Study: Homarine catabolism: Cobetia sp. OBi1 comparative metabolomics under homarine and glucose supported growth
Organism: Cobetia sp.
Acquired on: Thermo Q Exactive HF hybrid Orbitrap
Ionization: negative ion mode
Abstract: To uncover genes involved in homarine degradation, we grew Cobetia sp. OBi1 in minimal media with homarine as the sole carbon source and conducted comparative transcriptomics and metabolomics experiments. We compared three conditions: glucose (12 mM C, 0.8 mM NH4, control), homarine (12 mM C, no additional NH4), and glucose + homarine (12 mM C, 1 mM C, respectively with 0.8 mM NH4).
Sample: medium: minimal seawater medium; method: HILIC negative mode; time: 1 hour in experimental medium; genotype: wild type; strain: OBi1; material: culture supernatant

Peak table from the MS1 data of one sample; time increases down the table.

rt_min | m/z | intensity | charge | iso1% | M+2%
18.88 | 186.933 | 1.1e5 | - | - | -
18.88 | 293.177 | 9.1e4 | - | - | -
18.90 | 117.020 | 1.6e5 | - | - | -
18.90 | 220.084 | 1.1e5 | - | - | -
18.90 | 164.057 | 8.3e4 | - | - | -
18.90 | 206.163 | 6.8e4 | - | - | -
18.90 | 198.023 | 5.6e4 | - | - | -
18.90 | 187.073 | 5.5e4 | - | - | -
18.90 | 197.083 | 5.5e4 | - | - | -
18.93 | 157.011 | 1.2e5 | - | - | -
18.95 | 201.089 | 7.2e4 | - | - | -
18.95 | 206.068 | 6.8e4 | - | - | -
18.95 | 258.100 | 6.6e4 | - | - | -
18.95 | 92.013 | 5.8e4 | - | - | -
18.95 | 212.132 | 5.3e4 | - | - | -
18.95 | 123.479 | 5.0e4 | - | - | -
18.96 | 244.906 | 6.5e4 | - | - | -
18.98 | 211.282 | 7.8e4 | - | - | -
18.98 | 212.873 | 6.9e4 | - | - | -
18.98 | 158.016 | 6.3e4 | - | - | -
18.98 | 112.014 | 5.8e4 | - | - | -
19.01 | 148.062 | 7.8e4 | - | - | -
19.01 | 117.928 | 7.0e4 | - | - | -
19.01 | 124.040 | 7.0e4 | - | - | -
19.01 | 176.065 | 6.6e4 | - | - | -
19.01 | 115.003 | 6.1e4 | - | - | -
19.01 | 264.101 | 5.0e4 | - | - | -
19.02 | 112.985 | 5.9e4 | - | - | -
19.04 | 354.879 | 7.6e4 | - | - | -
19.04 | 294.904 | 6.5e4 | - | - | -
19.04 | 68.024 | 5.7e4 | - | - | -
19.07 | 93.028 | 7.5e4 | - | - | -
19.10 | 76.003 | 2.5e5 | - | - | -
19.10 | 137.046 | 1.8e5 | - | - | -
19.10 | 98.035 | 1.7e5 | - | - | -
19.10 | 96.019 | 9.4e4 | - | - | -
19.10 | 181.073 | 7.2e4 | - | - | -
19.10 | 66.017 | 6.1e4 | - | - | -
19.10 | 140.035 | 5.0e4 | - | - | -
19.12 | 143.071 | 5.7e4 | - | - | -
19.13 | 134.054 | 5.4e4 | - | - | -
19.15 | 210.079 | 2.0e5 | - | - | -
19.15 | 188.058 | 1.9e5 | - | - | -
19.15 | 199.062 | 1.3e5 | - | - | -
19.15 | 147.056 | 1.1e5 | - | - | -
19.15 | 141.066 | 1.1e5 | - | - | -
19.15 | 165.041 | 9.1e4 | - | - | -
19.15 | 164.057 | 8.9e4 | - | - | -
19.15 | 93.020 | 8.7e4 | - | - | -
19.15 | 152.082 | 8.2e4 | - | - | -
19.15 | 83.032 | 7.6e4 | - | - | -
19.15 | 96.044 | 7.6e4 | - | - | -
19.15 | 136.015 | 7.6e4 | - | - | -
19.15 | 123.067 | 7.4e4 | - | - | -
19.15 | 206.068 | 6.7e4 | - | - | -
19.15 | 109.003 | 6.4e4 | - | - | -
19.15 | 123.030 | 6.4e4 | - | - | -
19.15 | 188.083 | 6.2e4 | - | - | -
19.15 | 168.961 | 6.2e4 | - | - | -
19.15 | 249.970 | 5.9e4 | - | - | -
19.15 | 100.998 | 5.8e4 | - | - | -
19.15 | 96.027 | 5.3e4 | - | - | -
19.15 | 151.070 | 5.1e4 | - | - | -
19.17 | 157.011 | 1.4e5 | - | - | -
19.17 | 241.085 | 1.3e5 | - | - | -
19.17 | 177.041 | 1.2e5 | - | - | -
19.17 | 229.085 | 1.0e5 | - | - | -
19.17 | 227.598 | 1.0e5 | - | - | -
19.17 | 61.036 | 9.7e4 | - | - | -
19.17 | 139.062 | 7.8e4 | - | - | -
19.17 | 188.954 | 6.9e4 | - | - | -
19.17 | 139.014 | 6.0e4 | - | - | -
19.18 | 192.078 | 8.6e4 | - | - | -
19.18 | 217.085 | 5.9e4 | - | - | -
19.18 | 257.116 | 5.7e4 | - | - | -
19.18 | 267.101 | 5.1e4 | - | - | -
19.18 | 123.008 | 5.1e4 | - | - | -
19.18 | 77.013 | 4.9e4 | - | - | -
19.20 | 184.063 | 2.2e5 | - | - | -
19.20 | 220.084 | 9.2e4 | - | - | -
19.20 | 215.094 | 8.3e4 | - | - | -
19.20 | 108.045 | 8.2e4 | - | - | -
19.20 | 159.011 | 8.0e4 | - | - | -
19.20 | 167.057 | 7.4e4 | - | - | -
19.20 | 172.071 | 6.9e4 | - | - | -
19.20 | 180.041 | 6.6e4 | - | - | -
19.20 | 174.042 | 5.3e4 | - | - | -
19.20 | 146.046 | 5.2e4 | - | - | -
19.21 | 151.051 | 1.6e5 | - | - | -
19.21 | 147.031 | 1.6e5 | - | - | -
19.21 | 218.068 | 1.3e5 | - | - | -
19.21 | 155.046 | 9.2e4 | - | - | -
19.21 | 158.055 | 7.8e4 | - | - | -
19.21 | 144.020 | 7.1e4 | - | - | -
19.21 | 103.039 | 6.9e4 | - | - | -
19.21 | 163.051 | 6.0e4 | - | - | -
19.21 | 376.862 | 6.0e4 | - | - | -
19.21 | 149.083 | 5.6e4 | - | - | -
19.23 | 112.051 | 6.3e4 | - | - | -
19.23 | 299.067 | 5.6e4 | - | - | -
